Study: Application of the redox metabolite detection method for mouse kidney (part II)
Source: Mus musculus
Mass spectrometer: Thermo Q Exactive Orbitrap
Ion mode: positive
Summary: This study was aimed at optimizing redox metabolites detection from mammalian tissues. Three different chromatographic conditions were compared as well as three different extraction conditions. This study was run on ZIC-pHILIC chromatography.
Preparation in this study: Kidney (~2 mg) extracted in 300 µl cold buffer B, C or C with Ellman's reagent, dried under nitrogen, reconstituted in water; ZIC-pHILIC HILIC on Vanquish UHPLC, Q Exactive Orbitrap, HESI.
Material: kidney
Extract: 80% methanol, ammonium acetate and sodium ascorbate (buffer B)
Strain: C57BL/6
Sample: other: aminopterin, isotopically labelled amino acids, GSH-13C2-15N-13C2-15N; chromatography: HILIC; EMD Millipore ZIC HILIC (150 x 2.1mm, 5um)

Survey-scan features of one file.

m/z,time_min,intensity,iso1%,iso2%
235.092,10.48,3.1e5,-,-
431.166,10.48,2.2e5,-,-
241.985,10.48,1.1e5,-,-
321.129,10.48,1.0e5,-,-
353.207,10.48,9.9e4,-,-
422.225,10.48,9.3e4,-,-
234.144,10.48,8.9e4,-,-
220.999,10.48,8.9e4,-,-
427.219,10.48,7.5e4,-,-
205.022,10.48,7.1e4,-,-
290.171,10.48,6.8e4,-,-
394.112,10.48,5.6e4,-,-
302.171,10.48,5.2e4,-,-
180.159,10.48,4.9e4,-,-
197.984,10.48,4.8e4,-,-
414.161,10.48,4.8e4,-,-
374.063,10.48,4.2e4,-,-
257.153,10.48,3.9e4,-,-
223.064,10.48,3.7e4,-,-
284.080,10.52,5.5e5,14,-
246.108,10.52,5.1e5,9,-
261.155,10.52,3.7e5,-,-
286.176,10.52,2.4e5,-,-
120.966,10.52,1.6e5,-,-
278.098,10.52,1.4e5,-,-
343.012,10.52,1.4e5,-,-
352.114,10.52,1.2e5,-,-
349.135,10.52,1.0e5,-,-
468.030,10.52,8.4e4,-,-
305.949,10.52,7.6e4,-,-
362.156,10.52,7.6e4,-,-
748.299,10.52,7.5e4,-,-
179.982,10.52,7.2e4,-,-
569.056,10.52,6.6e4,-,-
347.229,10.52,6.1e4,-,-
504.171,10.52,5.8e4,-,-
292.114,10.52,5.5e4,-,-
314.123,10.52,5.3e4,-,-
221.153,10.52,5.2e4,-,-
335.064,10.52,4.6e4,-,-
347.948,10.52,4.3e4,-,-
424.065,10.56,4.5e5,-,-
220.004,10.56,4.3e5,-,-
446.047,10.56,3.3e5,-,-
444.961,10.56,1.6e5,-,-
221.077,10.56,1.6e5,-,-
311.164,10.56,1.2e5,-,-
424.986,10.56,1.2e5,-,-
256.094,10.56,1.0e5,-,-
465.079,10.56,8.4e4,-,-
500.969,10.56,8.3e4,-,-
325.160,10.56,8.2e4,-,-
248.087,10.56,7.9e4,-,-
136.931,10.56,6.8e4,-,-
90.091,10.56,6.8e4,-,-
310.087,10.56,6.5e4,-,-
375.927,10.56,6.2e4,-,-
287.221,10.56,5.6e4,-,-
522.964,10.56,5.6e4,-,-
813.684,10.56,5.2e4,-,-
158.118,10.56,4.6e4,-,-
198.112,10.56,4.4e4,-,-
140.126,10.56,4.3e4,-,-
106.086,10.56,4.3e4,-,-
245.124,10.56,4.1e4,-,-
244.191,10.56,4.0e4,-,-
322.295,10.56,3.8e4,-,-
177.055,10.56,3.8e4,-,-
116.107,10.56,3.7e4,-,-
263.124,10.59,1.6e5,-,-
271.105,10.59,1.6e5,-,-
422.979,10.59,1.3e5,-,-
384.150,10.59,1.3e5,-,-
321.952,10.59,1.1e5,-,-
246.061,10.59,1.1e5,-,-
381.944,10.59,8.2e4,-,-
179.991,10.59,6.8e4,-,-
424.038,10.59,6.5e4,-,-
303.118,10.59,5.0e4,-,-
200.032,10.59,3.8e4,-,-
283.967,10.63,2.9e5,-,-
243.026,10.63,2.7e5,-,-
402.056,10.63,1.5e5,-,-
434.142,10.63,1.2e5,-,-
473.904,10.63,1.0e5,-,-
521.878,10.63,8.0e4,-,-
195.968,10.63,7.5e4,-,-
457.927,10.63,7.1e4,-,-
278.063,10.63,6.8e4,-,-
212.032,10.63,6.8e4,-,-
236.113,10.63,6.3e4,-,-
495.886,10.63,6.0e4,-,-
145.050,10.63,5.3e4,-,-
479.907,10.63,4.6e4,-,-
403.926,10.63,4.0e4,-,-
335.135,10.66,4.6e5,18,-
126.022,10.66,4.0e5,-,-
335.073,10.66,3.1e5,-,-
401.918,10.66,1.4e5,-,-
430.862,10.66,1.2e5,-,-
299.970,10.66,1.1e5,-,-
109.028,10.66,1.1e5,-,-
203.007,10.66,9.9e4,-,-
177.958,10.66,8.2e4,-,-
170.021,10.66,7.7e4,-,-
211.169,10.66,6.0e4,-,-
305.109,10.66,5.6e4,-,-
177.091,10.66,5.5e4,-,-
233.174,10.66,5.2e4,-,-
120.066,10.66,5.2e4,-,-
275.934,10.66,5.0e4,-,-
256.927,10.66,4.5e4,-,-
333.334,10.66,4.1e4,-,-
283.019,10.70,2.9e5,-,-
263.052,10.70,2.0e5,-,-
262.907,10.70,1.5e5,-,-
176.961,10.70,1.3e5,-,-
414.884,10.70,9.3e4,-,-
452.844,10.70,7.4e4,-,-
357.056,10.70,6.1e4,-,-
123.117,10.70,4.7e4,-,-
416.373,10.70,4.5e4,-,-
360.883,10.70,4.5e4,-,-
398.043,10.70,4.4e4,-,-
332.885,10.70,4.0e4,-,-
631.150,10.74,5.2e5,23,-
142.948,10.74,5.1e5,-,-
268.102,10.74,3.7e5,-,-
380.858,10.74,1.4e5,-,-
333.177,10.74,1.3e5,-,-
653.132,10.74,1.2e5,-,-
240.925,10.74,9.6e4,-,-
300.891,10.74,8.5e4,-,-
436.866,10.74,6.4e4,-,-
887.126,10.74,6.3e4,-,-
168.123,10.74,5.0e4,-,-
496.970,10.74,4.4e4,-,-
223.064,10.74,4.2e4,-,-
115.095,10.74,4.2e4,-,-
278.269,10.74,4.1e4,-,-
223.075,10.77,4.0e5,-,-
459.116,10.77,3.8e5,19,-
226.128,10.77,1.9e5,-,-
522.203,10.77,1.9e5,-,-
312.116,10.77,1.2e5,-,-
297.144,10.77,8.8e4,-,-
261.037,10.77,7.0e4,-,-
357.283,10.77,5.4e4,-,-
323.011,10.77,4.7e4,-,-
149.060,10.77,4.4e4,-,-
164.128,10.77,4.1e4,-,-
274.176,10.81,4.8e5,11,-
260.160,10.81,4.5e5,14,-
249.144,10.81,3.2e5,-,-
380.112,10.81,2.5e5,-,-
383.229,10.81,2.0e5,-,-
414.971,10.81,1.1e5,-,-
289.176,10.81,8.9e4,-,-
386.992,10.81,6.7e4,-,-
512.949,10.81,6.3e4,-,-
325.063,10.81,6.1e4,-,-
304.150,10.81,5.2e4,-,-
140.995,10.81,4.7e4,-,-
703.575,10.81,4.6e4,-,-
231.011,10.85,4.8e5,-,-
233.149,10.85,2.9e5,-,-
275.171,10.85,2.9e5,-,-
237.016,10.85,2.5e5,-,-
300.075,10.85,2.5e5,-,-
273.037,10.85,2.4e5,-,-
527.159,10.85,2.3e5,21,-
561.193,10.85,2.3e5,24,-
219.005,10.85,2.2e5,-,-
313.029,10.85,2.1e5,-,-
346.041,10.85,1.6e5,-,-
339.140,10.85,1.1e5,-,-
377.112,10.85,1.1e5,-,-
308.127,10.85,1.0e5,-,-
301.017,10.85,8.7e4,-,-
279.072,10.85,8.6e4,-,-
398.994,10.85,8.6e4,-,-
399.081,10.85,6.9e4,-,-
372.952,10.85,6.3e4,-,-
338.976,10.85,6.1e4,-,-
304.186,10.85,5.9e4,-,-
244.079,10.85,5.7e4,-,-
429.040,10.85,4.5e4,-,-
178.123,10.85,4.2e4,-,-
191.139,10.85,4.1e4,-,-
198.097,10.88,4.7e5,-,-
411.114,10.88,2.1e5,-,-
469.050,10.88,1.5e5,-,-
246.145,10.88,1.3e5,-,-
219.026,10.88,1.3e5,-,-
453.198,10.88,1.2e5,-,-
226.056,10.88,9.3e4,-,-
257.124,10.88,9.2e4,-,-
316.994,10.88,7.6e4,-,-
302.071,10.88,6.6e4,-,-
112.050,10.88,5.5e4,-,-
237.028,10.88,5.3e4,-,-
627.949,10.88,4.3e4,-,-
280.105,10.88,3.9e4,-,-
262.151,10.88,3.7e4,-,-
508.004,10.92,4.1e5,-,-
529.971,10.92,1.9e5,28,-
260.044,10.92,1.4e5,-,-
400.147,10.92,1.2e5,-,-
307.026,10.92,1.2e5,-,-
279.112,10.92,1.1e5,-,-
144.065,10.92,1.1e5,-,-
244.066,10.92,1.0e5,-,-
181.008,10.92,9.3e4,-,-
192.168,10.92,6.0e4,-,-
257.153,10.92,5.1e4,-,-
330.166,10.92,4.9e4,-,-
235.128,10.92,4.8e4,-,-
179.064,10.92,3.8e4,-,-
258.144,10.95,3.6e5,14,-
252.992,10.95,2.7e5,-,-
368.122,10.95,1.7e5,-,-
562.155,10.95,1.3e5,-,-
273.144,10.95,1.2e5,-,-
281.030,10.95,6.4e4,-,-
261.144,10.95,5.4e4,-,-
255.101,10.95,4.3e4,-,-
74.098,10.95,4.2e4,-,-
243.032,10.95,4.0e4,-,-
422.036,10.99,5.4e5,10,-
589.045,10.99,4.4e5,16,-
424.041,10.99,1.7e5,25,34
611.027,10.99,1.7e5,-,-
147.113,10.99,1.3e5,-,-
426.991,10.99,1.2e5,-,-
259.010,10.99,7.6e4,-,-
654.061,10.99,6.7e4,-,-
303.047,10.99,6.1e4,-,-
191.066,10.99,6.0e4,-,-
509.007,10.99,5.5e4,-,-
315.095,10.99,5.4e4,-,-
322.999,10.99,4.8e4,-,-
97.029,10.99,4.8e4,-,-
233.174,10.99,4.7e4,-,-
162.112,10.99,4.2e4,-,-
185.153,10.99,4.1e4,-,-
253.118,11.03,4.6e5,16,-
395.025,11.03,1.7e5,-,-
261.180,11.03,8.4e4,-,-
261.121,11.03,8.0e4,-,-
412.052,11.03,6.6e4,-,-
517.429,11.03,5.6e4,-,-
304.161,11.03,5.4e4,-,-
271.140,11.03,5.2e4,-,-
178.035,11.03,5.1e4,-,-
317.149,11.03,5.0e4,-,-
127.075,11.03,4.9e4,-,-
357.283,11.03,3.8e4,-,-
506.099,11.06,4.5e5,18,-
160.120,11.06,7.0e4,-,-
221.153,11.06,6.9e4,-,-
218.984,11.06,5.6e4,-,-
211.169,11.06,5.3e4,-,-
417.007,11.06,5.1e4,-,-
356.106,11.06,4.5e4,-,-
403.171,11.10,2.1e5,-,-
538.084,11.10,1.3e5,-,-
307.150,11.10,1.0e5,-,-
483.182,11.10,7.7e4,-,-
177.051,11.10,7.2e4,-,-
505.085,11.10,6.2e4,-,-
182.081,11.10,6.1e4,-,-
155.118,11.10,5.6e4,-,-
115.964,11.10,4.9e4,-,-
180.159,11.10,4.8e4,-,-
89.060,11.10,4.6e4,-,-
528.081,11.10,4.4e4,-,-
152.056,11.14,4.5e5,-,-
405.162,11.14,2.1e5,-,-
727.124,11.14,1.7e5,-,-
288.155,11.14,1.5e5,-,-
442.043,11.14,1.5e5,-,-
402.077,11.14,1.2e5,-,-
402.021,11.14,1.1e5,-,-
749.105,11.14,8.2e4,-,-
464.025,11.14,8.1e4,-,-
120.089,11.14,6.3e4,-,-
416.373,11.14,5.5e4,-,-
101.060,11.14,5.2e4,-,-
142.123,11.14,4.1e4,-,-
305.182,11.17,2.1e5,-,-
408.029,11.17,1.8e5,-,-
347.167,11.17,1.6e5,-,-
506.007,11.17,1.6e5,-,-
290.146,11.17,1.1e5,-,-
247.165,11.17,9.4e4,-,-
721.172,11.17,7.1e4,-,-
261.242,11.17,5.8e4,-,-
185.117,11.17,4.5e4,-,-
169.086,11.17,4.5e4,-,-
226.159,11.17,4.3e4,-,-
334.124,11.21,4.5e5,-,-
277.150,11.21,4.5e5,-,-
90.091,11.21,1.1e5,-,-
375.115,11.21,9.2e4,-,-
403.233,11.21,8.7e4,-,-
443.039,11.21,8.7e4,-,-
82.675,11.21,6.5e4,-,-
125.096,11.21,5.9e4,-,-
239.148,11.21,5.7e4,-,-
82.674,11.21,5.6e4,-,-
271.105,11.21,5.1e4,-,-
106.086,11.21,5.0e4,-,-
115.095,11.21,4.8e4,-,-
149.060,11.21,4.3e4,-,-
766.065,11.24,2.6e5,-,-
104.102,11.24,2.6e5,-,-
104.135,11.24,1.9e5,-,-
278.063,11.24,1.5e5,-,-
373.046,11.24,1.4e5,-,-
104.100,11.24,1.1e5,-,-
401.119,11.24,8.8e4,-,-
235.129,11.24,5.7e4,-,-
206.067,11.24,4.6e4,-,-
179.991,11.24,4.5e4,-,-
143.040,11.24,4.2e4,-,-
158.118,11.24,4.1e4,-,-
205.155,11.28,4.8e5,-,-
234.077,11.28,3.9e5,-,-
283.019,11.28,2.6e5,-,-
471.059,11.28,2.5e5,-,-
104.078,11.28,2.4e5,-,-
187.000,11.28,2.0e5,-,-
261.155,11.28,1.4e5,-,-
298.052,11.28,1.4e5,-,-
399.224,11.28,1.2e5,-,-
606.132,11.28,1.1e5,-,-
225.016,11.28,1.1e5,-,-
392.166,11.28,1.1e5,-,-
104.115,11.28,9.8e4,-,-
148.114,11.28,9.7e4,-,-
127.039,11.28,9.4e4,-,-
325.160,11.28,9.1e4,-,-
352.117,11.28,9.0e4,-,-
342.091,11.28,8.9e4,-,-
365.105,11.28,8.5e4,-,-
504.997,11.28,8.4e4,-,-
234.145,11.28,7.8e4,-,-
259.140,11.28,7.7e4,-,-
84.044,11.28,7.4e4,-,-
131.118,11.28,6.9e4,-,-
353.121,11.28,6.9e4,-,-
221.154,11.28,6.8e4,-,-
136.105,11.28,6.2e4,-,-
170.118,11.28,6.1e4,-,-
166.107,11.28,5.9e4,-,-
122.027,11.28,5.1e4,-,-
102.091,11.28,4.6e4,-,-
465.052,11.32,2.6e5,-,-
485.010,11.32,2.6e5,30,-
431.103,11.32,2.1e5,-,-
320.109,11.32,1.9e5,-,-
315.058,11.32,1.6e5,-,-
130.086,11.32,1.1e5,-,-
260.197,11.32,8.4e4,-,-
226.180,11.32,8.2e4,-,-
104.096,11.32,7.8e4,-,-
208.982,11.32,7.5e4,-,-
182.084,11.32,6.9e4,-,-
277.119,11.32,6.8e4,-,-
227.115,11.32,6.5e4,-,-
123.117,11.32,6.0e4,-,-
179.064,11.32,5.5e4,-,-
127.112,11.32,5.4e4,-,-
140.995,11.32,5.2e4,-,-
232.169,11.32,5.2e4,-,-
103.956,11.32,5.2e4,-,-
142.123,11.32,4.7e4,-,-
73.065,11.32,4.7e4,-,-
177.055,11.32,4.6e4,-,-
137.060,11.32,4.6e4,-,-
162.076,11.35,2.9e5,-,-
104.135,11.35,2.1e5,-,-
116.071,11.35,2.1e5,-,-
669.162,11.35,1.0e5,-,-
484.018,11.35,7.8e4,-,-
330.073,11.35,7.6e4,-,-
321.067,11.35,7.4e4,-,-
153.091,11.35,5.9e4,-,-
287.221,11.35,5.8e4,-,-
89.060,11.35,4.9e4,-,-
180.102,11.35,4.7e4,-,-
253.180,11.35,4.7e4,-,-
399.144,11.39,2.0e5,-,-
385.208,11.39,1.9e5,-,-
370.074,11.39,1.6e5,-,-
152.071,11.39,1.6e5,-,-
250.051,11.39,1.5e5,-,-
106.114,11.39,1.4e5,-,-
139.018,11.39,1.1e5,-,-
537.099,11.39,1.0e5,-,-
